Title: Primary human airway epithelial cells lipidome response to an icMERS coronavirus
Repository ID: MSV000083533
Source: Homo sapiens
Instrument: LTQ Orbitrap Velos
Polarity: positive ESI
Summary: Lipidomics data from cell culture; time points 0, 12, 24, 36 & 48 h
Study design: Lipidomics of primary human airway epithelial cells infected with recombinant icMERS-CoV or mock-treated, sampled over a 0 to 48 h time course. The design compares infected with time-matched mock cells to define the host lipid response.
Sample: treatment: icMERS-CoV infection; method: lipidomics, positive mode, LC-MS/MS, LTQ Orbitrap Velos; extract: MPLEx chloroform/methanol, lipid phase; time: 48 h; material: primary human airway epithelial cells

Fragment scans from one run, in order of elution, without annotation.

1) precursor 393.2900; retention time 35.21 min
strong (>30%): 113.1166 149.0070 149.9655 150.9875 280.1760 281.1488 335.3541 375.3441
medium (5-30%): 71.0987 114.1099 167.0351 168.0644 169.0497 262.3260 279.1209 333.2502 357.4174 376.4054

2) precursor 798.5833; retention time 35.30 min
strong (>30%): 184.0722 207.9966
medium (5-30%): 95.0392 106.8939 137.1308 162.9552 271.2130 272.8743 362.0727 560.9308 591.5305 613.0281 739.4566
weak (<5%): 152.0475 214.8770 316.9838 421.7172 515.2121

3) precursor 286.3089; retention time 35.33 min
strong (>30%): 268.2839
medium (5-30%): 269.2169
weak (<5%): 177.1147 228.1250 240.2884 244.2014

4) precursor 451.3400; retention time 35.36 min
strong (>30%): 433.4026
medium (5-30%): 363.2429 391.3418 392.3559 393.3548 405.4165 407.3698 434.3698
weak (<5%): 291.2902 323.3367 329.3069 351.4168 353.3572 367.3121 380.4355 409.3323 410.3192

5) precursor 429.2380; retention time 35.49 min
strong (>30%): 318.9337 341.0439
medium (5-30%): 309.2532 369.2607 371.2726 411.4274
weak (<5%): 209.0574 307.2514 331.2757 359.0667 373.3832 393.3294 410.4085

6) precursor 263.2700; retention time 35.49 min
strong (>30%): 132.1375
weak (<5%): 245.2248

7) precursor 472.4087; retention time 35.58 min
strong (>30%): 345.2610 346.2151
medium (5-30%): 251.2613 412.3131 417.2789 454.4700 455.3510
weak (<5%): 252.1918 387.2530 414.2892 416.3576 436.2975

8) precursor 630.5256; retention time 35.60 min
strong (>30%): 518.4533
medium (5-30%): 475.4372 476.4492 519.5040
weak (<5%): 612.5244

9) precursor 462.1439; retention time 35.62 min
strong (>30%): 445.1046
medium (5-30%): 319.2032 443.4295

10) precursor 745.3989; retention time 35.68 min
strong (>30%): 193.0385 313.2151 399.1864 503.2827 623.3760 625.4132
medium (5-30%): 295.1587 297.1248 321.1635 401.2202 417.2942 501.2530 505.2967 521.2661 604.6440 607.3860 667.5249 727.5381

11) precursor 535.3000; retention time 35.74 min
strong (>30%): 207.1389 311.1685 413.2763 415.2964 517.4655
medium (5-30%): 117.0377 129.0942 193.1145 205.1134 233.1451 309.1360 335.1680 337.2093 412.4485 475.3706 477.4425 516.5715 518.5019

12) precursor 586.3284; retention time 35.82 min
strong (>30%): 351.1929 429.2315 447.2382
medium (5-30%): 179.0409 205.0408 219.0426 221.0881 261.0687 325.1386 337.2576 464.2516 568.5164 569.3507
weak (<5%): 207.0876 234.9920 499.3803 528.3145 567.7499

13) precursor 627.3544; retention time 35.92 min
strong (>30%): 609.5715 610.4667
medium (5-30%): 286.3141 311.2757 339.3396 421.3649 496.9848 537.3751 539.4483 553.5378 554.7757 555.5416 567.4199 569.4777 581.4276 591.3056 595.3342 597.6210

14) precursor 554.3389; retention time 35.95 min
strong (>30%): 207.1472 519.3689
medium (5-30%): 221.1468 311.2022 325.2262 441.3211 518.6091 536.5610 537.4493
weak (<5%): 117.0234 129.0495 235.1975 415.3685 432.4578 535.7597

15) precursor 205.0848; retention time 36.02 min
strong (>30%): 106.8921 121.0993 135.0796 135.1155 163.1111 163.1469 187.1096 188.1625 203.0824

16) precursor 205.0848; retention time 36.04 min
strong (>30%): 145.1878 149.0651 187.1658
medium (5-30%): 135.1243 143.1735 147.0992 155.0462 163.2121 188.1360 201.0247
weak (<5%): 123.0859 199.0981

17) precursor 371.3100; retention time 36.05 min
strong (>30%): 259.1810 355.0946
medium (5-30%): 129.0308 147.0390 241.1465
weak (<5%): 111.0619 353.3453

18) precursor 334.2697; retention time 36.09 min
strong (>30%): 316.3048 317.2356
medium (5-30%): 97.0867 99.1164 101.0392 109.1019 115.1429 123.1412 141.0247 149.1404 157.0472 169.0749 194.1773 204.1395 208.2609 257.1809 274.2663 299.0826

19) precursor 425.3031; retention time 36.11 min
strong (>30%): 341.2352 369.2734 407.3481
medium (5-30%): 267.1857 313.1378 323.2640 351.0896 365.3784 406.4942 408.4412
weak (<5%): 219.1449 233.1328 285.1874 367.3007 370.1763 389.3471 397.4159

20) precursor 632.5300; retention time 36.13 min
strong (>30%): 519.5265 520.4666
medium (5-30%): 476.5127 477.4295 478.4544 518.4660 614.4439
weak (<5%): 364.2654 615.5332 617.5920

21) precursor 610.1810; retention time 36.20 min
strong (>30%): 355.0677
medium (5-30%): 149.0440 167.0545 221.0829 239.0934 281.0496 285.0079 299.0598 400.9823 415.0339 418.9927
weak (<5%): 266.9973 344.9746

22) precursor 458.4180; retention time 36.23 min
strong (>30%): 440.4059 441.3740 458.4123
medium (5-30%): 311.2325 332.3333 339.3593 346.3081 373.2102 374.2231 381.4277 384.4580 398.4025 402.3324 403.3728 423.3773 442.4233 449.7737 450.4565

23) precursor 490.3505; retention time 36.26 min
strong (>30%): 472.4072 473.3568
medium (5-30%): 273.0685 329.2350 405.2946 434.3089 455.2199
weak (<5%): 151.1356 283.2938 431.3470 432.3250

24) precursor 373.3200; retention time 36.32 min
strong (>30%): 260.1818 261.1591
medium (5-30%): 128.9938 130.0153 130.9845 146.9911 148.0344 149.0199 241.1209 242.1841 243.1453 259.1942 283.3378 355.3546 357.0344 373.3250

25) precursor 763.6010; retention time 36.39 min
strong (>30%): 184.0721 185.0759
medium (5-30%): 186.0770
weak (<5%): 309.2398 578.5208

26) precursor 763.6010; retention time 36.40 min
strong (>30%): 393.3242 578.5978
medium (5-30%): 184.0793 745.6786
weak (<5%): 429.3591 455.3023 577.6382 665.6823

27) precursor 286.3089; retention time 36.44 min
strong (>30%): 268.3050
medium (5-30%): 269.1541
weak (<5%): 177.0807 223.2590 226.1796 240.2440

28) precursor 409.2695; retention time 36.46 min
strong (>30%): 391.3676
medium (5-30%): 123.1065 139.1150 165.1854 238.1796 320.3463 349.3061 350.3896 351.2311 352.3339 353.2801 373.3880 390.4287 392.3798
weak (<5%): 183.2370 335.3975 348.3608 365.3976

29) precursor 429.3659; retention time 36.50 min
strong (>30%): 341.0160
medium (5-30%): 191.2000 203.1269 247.1493 270.1525 271.2767 309.2224 312.3578 319.0268 320.0369 342.0409 344.3488 344.9906 358.8753 371.3091 388.2003 410.6620 411.4655

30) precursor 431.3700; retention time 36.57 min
strong (>30%): 237.1505 319.0156 320.9596 343.0388 375.2852 413.3181
medium (5-30%): 117.0702 207.0776 209.0144 221.1112 223.1349 309.2668 311.2831 312.3684 335.2801 341.0730 342.2044 353.2245

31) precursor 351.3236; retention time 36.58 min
strong (>30%): 95.0851 97.1007 109.1006 113.0591 123.1161 137.1316 141.0902 151.1472 183.1368 333.3132 351.3206
medium (5-30%): 111.1162 165.1264 165.1628 179.1420 179.1784 207.1730 249.2198

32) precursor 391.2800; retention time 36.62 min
strong (>30%): 113.0407 148.9701 279.1043
medium (5-30%): 71.0516 166.9700 260.9715
weak (<5%): 373.3987

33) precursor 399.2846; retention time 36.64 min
strong (>30%): 279.2356 299.1739
medium (5-30%): 143.0146 199.0511 255.1790 309.2650 340.3787 353.3857 380.4044 381.3598
weak (<5%): 273.1910 300.1960 352.3915 382.4127

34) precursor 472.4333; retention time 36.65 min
strong (>30%): 345.2017 346.2551 454.3333 455.2953 472.4400
medium (5-30%): 269.1867 325.1770 384.2610 387.2799 396.3289 399.4659 412.3961 416.3411 417.3544 427.3516 437.3458 440.4279 456.2589

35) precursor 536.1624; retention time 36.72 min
strong (>30%): 149.0439 281.0494 299.0599 415.0339
medium (5-30%): 117.0691 167.0543 221.0829 223.0622 239.0933 341.0157 344.9740 359.0264
weak (<5%): 147.0647 225.0413 326.9633 503.1048

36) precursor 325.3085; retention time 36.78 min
strong (>30%): 95.0851 97.1007 109.1006 307.2979 325.3054
medium (5-30%): 93.0694 97.0643 105.0329 105.0692 107.0849 111.0799 111.1162 121.1004 123.1161 125.0953 135.1161 149.1316 289.2873

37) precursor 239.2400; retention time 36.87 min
strong (>30%): 221.1623
medium (5-30%): 105.1330 109.1380 111.1368 123.1301 133.1352 137.1178 151.1961 161.2015 177.2126 179.2162 181.2287 193.1651 222.1462
weak (<5%): 99.1278 113.1290 180.0241

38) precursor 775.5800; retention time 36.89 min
strong (>30%): 757.6736
medium (5-30%): 184.0377 185.0502 339.2998 399.3091 437.3953 491.3094 515.4709 590.6965 634.8588 677.6251 690.3774 715.5266 716.9365 717.7251 731.1405 739.4681 758.7303

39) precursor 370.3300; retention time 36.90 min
strong (>30%): 352.3604
medium (5-30%): 328.3595 334.4123

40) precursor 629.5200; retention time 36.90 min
strong (>30%): 517.3948 629.5190
medium (5-30%): 431.3345 475.3965 543.4588
weak (<5%): 363.2722 461.3323 487.3972 500.4041 614.4956

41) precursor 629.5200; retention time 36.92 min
strong (>30%): 517.4398
medium (5-30%): 431.3614 475.4684 487.4733 543.4906 629.5219
weak (<5%): 364.3004 461.3243 518.3754 594.1699 599.5716 611.5052 612.4043

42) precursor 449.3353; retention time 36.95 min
strong (>30%): 431.4106
medium (5-30%): 123.1357 150.9901 364.9938 389.3739 391.3550 393.2805 432.4302 433.2677
weak (<5%): 109.0374 221.2320 255.2856 285.1630 331.2998 375.3116 378.1457 387.2806 405.4800

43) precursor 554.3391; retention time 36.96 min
strong (>30%): 207.0862 519.2996
medium (5-30%): 129.0227 221.1064 311.2023 325.1944 441.3325 536.5740 537.4208
weak (<5%): 117.0398 235.1501 415.3890

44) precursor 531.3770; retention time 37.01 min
strong (>30%): 475.2873 513.4822
medium (5-30%): 419.2960 457.2183 471.3761 473.3151 474.3413 489.3159 512.8685 514.2413
weak (<5%): 401.2243 411.4401 413.4753 427.3047 433.3382 446.2157 495.3065 496.3774

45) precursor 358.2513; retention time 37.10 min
strong (>30%): 340.3267 341.2283
medium (5-30%): 98.9149 120.1332 137.1380 246.2491 268.0399 269.0366 270.1958 271.3079 297.2995 298.2130 299.2888 300.1587 313.2318 316.3932 323.2789 324.3980

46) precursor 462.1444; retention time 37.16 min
strong (>30%): 445.0726
medium (5-30%): 443.4994

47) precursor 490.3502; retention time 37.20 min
strong (>30%): 473.3462
medium (5-30%): 151.0767 329.1539 455.3080

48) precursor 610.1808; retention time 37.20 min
strong (>30%): 355.0677
medium (5-30%): 149.0440 221.0830 239.0935 281.0495 285.0080 299.0600 400.9823 415.0340 418.9928
weak (<5%): 167.0543 266.9971 344.9743

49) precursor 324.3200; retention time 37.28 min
strong (>30%): 282.3057 289.3370 307.3497
medium (5-30%): 86.0772 156.1988 205.2238 254.3087 306.3622
weak (<5%): 97.0814 123.1496 165.2025 207.2328 248.3147 265.8437 309.0949

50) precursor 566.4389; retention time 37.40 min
strong (>30%): 369.4336 530.3895 531.5425 548.5296 549.4704
medium (5-30%): 207.1535 283.1833 311.3092 366.3847 431.4206 446.4651 481.3966 485.7123 506.5146 507.4227 508.4833 511.3886 557.6113

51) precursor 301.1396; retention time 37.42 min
strong (>30%): 283.3102
medium (5-30%): 157.1378 167.2009 171.1194 181.1809 185.0062 189.1855 197.1371 213.2094 215.2618 244.2760 255.2884 259.1642 263.8159 265.1864 273.2777 284.3082 292.2642

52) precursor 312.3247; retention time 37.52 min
strong (>30%): 294.3386
medium (5-30%): 136.1575 149.1393 197.1625 206.2116 227.1378 228.2558 234.1906 236.2529 252.3162 295.2176
weak (<5%): 156.1854 182.1363 242.0964

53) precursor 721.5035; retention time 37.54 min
strong (>30%): 183.9892 571.5615 606.6678 623.6388 663.6373 703.5842 704.5032
medium (5-30%): 515.6593 536.5673 551.5388 597.6112 601.6058 636.4446 647.2478 661.5271 689.5927 702.6044 712.6844

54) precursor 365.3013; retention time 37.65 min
strong (>30%): 347.3046
medium (5-30%): 109.1165 123.1562 151.1325 207.2429 225.1742 239.2704 249.1779 277.1997 281.2544 291.3011 295.3515 305.1945 307.2021 309.3032 323.4000 329.3788 348.3995

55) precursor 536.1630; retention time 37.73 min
strong (>30%): 149.0440 281.0496 299.0600 415.0341
medium (5-30%): 117.0692 167.0545 221.0830 223.0622 239.0936 326.9632 341.0158 344.9743 359.0266
weak (<5%): 91.0539 147.0647 503.1042

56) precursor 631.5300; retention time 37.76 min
strong (>30%): 518.4702 519.4600
medium (5-30%): 432.3887 433.3670 476.4532 477.5189 517.4776 545.4976
weak (<5%): 431.4229 463.4009 488.4333 489.4541 544.4780 613.5526

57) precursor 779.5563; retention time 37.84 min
strong (>30%): 681.6274 720.7224 721.7078 761.6549 762.7001
medium (5-30%): 451.2639 594.6876 596.6034 597.5607 605.7082 638.6473 659.7164 694.6080 695.6577 705.5664 717.7295 719.5815 745.7847

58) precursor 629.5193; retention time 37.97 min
strong (>30%): 517.3946 629.5187
medium (5-30%): 431.3342 475.3963 543.4583
weak (<5%): 363.2719 461.3318 487.3964 614.4943

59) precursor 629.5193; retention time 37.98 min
strong (>30%): 517.4433
medium (5-30%): 431.3938 475.4510 487.4591 543.4661
weak (<5%): 364.2916 461.3897 518.1118

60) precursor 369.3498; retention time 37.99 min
strong (>30%): 135.0529 161.0955 175.0979 189.1132 203.1240 215.1298 233.1651 243.1829 257.1980 259.1977 273.2399 287.2461 369.3520
medium (5-30%): 147.0509 229.1561 247.2322 313.3043 351.3053

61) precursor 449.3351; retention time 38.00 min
strong (>30%): 431.4102
medium (5-30%): 179.2051 192.1545 347.4187 349.4071 387.2349 388.3736 389.3974 391.2651 393.1521 405.3465 413.4831 432.2730 433.1529
weak (<5%): 193.2098 300.3050 301.3399 361.3468

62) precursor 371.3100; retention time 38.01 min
strong (>30%): 259.2033 355.1425
medium (5-30%): 129.0210 147.0280 241.1277 353.3525
weak (<5%): 111.0259

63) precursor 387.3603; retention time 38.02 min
strong (>30%): 387.3626
medium (5-30%): 95.0851 109.1006 121.1004 123.1162 135.1159 149.1315 161.1315 163.1471 175.1470 219.2096 233.1888 233.2250 259.2405 273.2560 275.2352 287.2716 369.3502

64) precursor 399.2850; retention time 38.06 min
strong (>30%): 299.1380 381.3825
medium (5-30%): 199.1130 207.0664 255.0866 273.2093 339.3518 343.2366 353.3648 380.3783
weak (<5%): 129.0611 300.0443 309.3430 363.2820 382.3641

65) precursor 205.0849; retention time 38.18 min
strong (>30%): 149.0425
medium (5-30%): 71.0967 81.0855 110.0686 121.1108 135.1150 142.1800 144.1514 145.1502 147.1471 188.8552
weak (<5%): 139.0989

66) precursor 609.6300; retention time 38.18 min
strong (>30%): 355.0677
medium (5-30%): 149.0439 221.0828 239.0931 281.0492 285.0080 299.0598 400.9828 415.0342
weak (<5%): 167.0543 418.9930 489.0522

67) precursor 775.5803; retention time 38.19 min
strong (>30%): 184.0721
medium (5-30%): 185.0758
weak (<5%): 478.2457

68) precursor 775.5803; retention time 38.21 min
strong (>30%): 399.3006 757.4894 758.4672
medium (5-30%): 184.0232 339.2424 447.1726 478.2707 590.6382 655.6714 677.6738 687.7310 712.5096 715.6420 716.7363 717.7290 732.5059 739.4275 740.3794

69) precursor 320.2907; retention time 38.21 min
strong (>30%): 320.2910
medium (5-30%): 123.1159 124.0384 301.2904
weak (<5%): 132.8859 164.1103 164.1170 210.9146

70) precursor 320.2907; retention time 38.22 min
strong (>30%): 301.2805 302.2212
medium (5-30%): 81.1173 123.1109 137.1649 193.1935 210.9319 215.1779 283.3052 284.3162 303.0942
weak (<5%): 111.1078 151.1263 159.2038 162.1533 180.1223 220.2020 235.0680

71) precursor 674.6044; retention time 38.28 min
strong (>30%): 594.3832 639.4427 656.5497 657.5534 674.5975
medium (5-30%): 184.1792 401.2510 533.6237 589.4689 601.3475 611.4280 614.3467 615.4832 616.5365 618.5725 619.5659 630.5121 638.7332

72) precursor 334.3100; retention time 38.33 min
strong (>30%): 316.3311 317.2164
medium (5-30%): 97.1331 101.0486 109.1320 113.1040 115.0516 123.1369 149.1717 167.1399 169.1234 171.1513 204.1567 221.1911 233.0640 274.2468 299.2090
weak (<5%): 99.1053

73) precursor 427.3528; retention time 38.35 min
strong (>30%): 269.1668 409.3492
medium (5-30%): 129.0378 185.1424 203.1223 287.2569 295.3086 297.3011 301.2381 315.2483 323.2150 329.3100 339.3414 367.3052 369.2644 371.3332 408.4939 410.3347

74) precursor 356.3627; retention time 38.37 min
strong (>30%): 338.3630
medium (5-30%): 104.0529 267.1228 268.1082 269.0572 300.3584 310.2882 339.3687
weak (<5%): 321.3640
